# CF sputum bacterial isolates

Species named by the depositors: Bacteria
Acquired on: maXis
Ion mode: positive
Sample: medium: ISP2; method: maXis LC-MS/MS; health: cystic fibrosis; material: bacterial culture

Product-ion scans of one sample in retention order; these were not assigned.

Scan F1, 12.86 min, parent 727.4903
mass/charge|Abund (%)
130.0219|100
173.1671|63
186.1791|57
220.2816|58
239.2164|59
323.7985|69
403.3667|61
619.7244|67
643.1534|59
707.7435|68

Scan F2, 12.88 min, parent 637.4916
mass/charge|Abund (%)
117.1212|16
179.1655|17
193.1456|18
194.1813|16
299.0886|16
313.2792|100
379.4543|16
397.3985|93
440.3719|16
467.9672|17

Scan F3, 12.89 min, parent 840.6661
mass/charge|Abund (%)
279.1736|100
280.1739|36
297.1921|49
336.2596|18
381.2860|30
391.3358|36
392.3300|29
409.3484|31
410.3528|33
837.8974|22

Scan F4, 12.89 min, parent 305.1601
mass/charge|Abund (%)
105.0579|28
113.0903|100
119.9473|21
169.1428|20
175.1156|97
175.1582|20
188.1325|23
229.1773|25
230.1856|20
275.2285|21

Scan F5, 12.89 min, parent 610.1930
mass/charge|Abund (%)
133.1230|25
186.1849|32
221.1483|32
251.0269|27
267.0818|33
299.1541|27
355.1823|100
356.1764|47
357.1760|33
491.2169|26

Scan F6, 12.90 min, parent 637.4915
mass/charge|Abund (%)
177.1734|10
227.0164|12
227.1723|8
263.2776|14
312.3790|9
313.2798|66
314.2860|9
315.2717|12
397.4010|100
398.4085|35

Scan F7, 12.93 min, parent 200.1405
mass/charge|Abund (%)
90.9991|41
116.0748|41
159.1277|84
166.0907|48
169.0986|100
170.1156|44
183.1164|60
184.1336|65
185.1419|59
198.1538|52

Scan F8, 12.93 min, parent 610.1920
mass/charge|Abund (%)
133.0972|58
167.0710|37
171.1393|41
239.1837|38
281.1026|36
299.1059|50
311.3641|47
355.1218|100
375.1444|41
415.1062|58

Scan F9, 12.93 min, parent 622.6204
mass/charge|Abund (%)
113.1447|83
133.1009|83
145.1358|88
197.9998|100
215.1873|95
263.0942|91
288.2381|83
311.3450|89
605.3621|86
620.6166|84

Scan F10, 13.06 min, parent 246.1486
mass/charge|Abund (%)
62.0131|26
113.0500|29
116.0975|27
175.0564|100
186.0523|69
231.0982|27
232.1113|27
233.1179|26
244.2047|27
246.1446|44

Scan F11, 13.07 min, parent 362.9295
mass/charge|Abund (%)
149.0140|27
156.9820|32
158.9572|100
164.0729|27
224.9748|30
226.9471|51
245.8312|28
321.1720|27
360.2980|29
361.2274|27

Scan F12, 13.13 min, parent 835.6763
mass/charge|Abund (%)
184.0691|41
279.0800|49
297.0921|39
776.5907|55
777.5858|26
791.5923|26
831.5853|34
832.5977|41
833.6132|100
835.6694|62

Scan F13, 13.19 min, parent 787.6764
mass/charge|Abund (%)
143.0990|18
184.0678|100
185.0702|23
313.2639|28
339.2918|62
340.2861|23
390.3801|17
491.6982|16
605.5423|25
728.6103|18

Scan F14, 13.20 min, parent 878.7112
mass/charge|Abund (%)
156.9720|11
184.0672|100
185.0692|19
274.9454|10
291.1106|11
718.2823|12
835.5591|12
875.6827|12
876.6981|11
878.6988|18

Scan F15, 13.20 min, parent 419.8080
mass/charge|Abund (%)
184.0700|28
210.9659|34
231.9180|28
262.1105|28
284.6898|35
331.2097|44
339.2195|100
386.8033|28
401.1613|39
413.8163|32

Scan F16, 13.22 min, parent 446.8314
mass/charge|Abund (%)
337.2018|18
343.1911|22
357.2286|21
396.7938|21
417.3127|32
426.3168|100
426.8196|74
427.3187|35
427.8208|19
435.8257|18

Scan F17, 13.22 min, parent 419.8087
mass/charge|Abund (%)
171.0752|40
180.9491|40
287.6818|43
321.2057|56
331.2070|39
339.2164|99
340.2104|45
357.2251|100
410.3024|56
413.3030|41

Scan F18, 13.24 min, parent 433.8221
mass/charge|Abund (%)
182.2062|51
184.0683|49
255.9955|80
321.2056|73
337.2011|64
338.2026|54
339.2148|100
340.2216|73
357.2274|81
433.8217|46

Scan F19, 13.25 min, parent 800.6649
mass/charge|Abund (%)
177.1895|11
184.0680|100
185.0707|16
212.0033|10
220.0299|11
534.3910|11
575.4970|11
700.0605|12
798.5489|14
798.6219|14

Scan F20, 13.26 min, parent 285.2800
mass/charge|Abund (%)
47.0763|26
88.9987|22
126.8356|22
132.0760|26
154.0490|26
175.0557|100
186.0482|53
188.0643|33
194.0456|22
260.9292|22

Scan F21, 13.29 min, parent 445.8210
mass/charge|Abund (%)
216.9670|25
291.8780|25
321.1999|30
337.2011|33
339.2613|27
357.2260|44
426.3181|100
426.8175|39
427.3281|39
427.8292|38

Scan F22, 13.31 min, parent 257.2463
mass/charge|Abund (%)
79.9997|16
145.8830|16
147.0620|17
148.8951|15
175.0584|100
182.9004|17
184.0242|16
202.0849|16
207.8759|16
250.8636|16

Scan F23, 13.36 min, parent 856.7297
mass/charge|Abund (%)
184.0694|100
185.0727|49
385.2671|59
561.9950|58
630.9598|58
708.6744|55
750.3593|51
797.5840|48
812.7816|54
856.7372|54

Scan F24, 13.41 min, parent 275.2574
mass/charge|Abund (%)
67.0603|20
146.0488|22
161.8757|24
168.9456|20
175.0565|100
188.0648|26
200.8732|20
202.9540|23
203.8592|22
232.9312|22

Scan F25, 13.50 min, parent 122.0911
mass/charge|Abund (%)
91.0337|34
92.0236|39
92.0370|38
93.0514|53
106.0649|100
107.0617|54
107.8460|22
109.0020|15
120.0825|45
122.0923|50
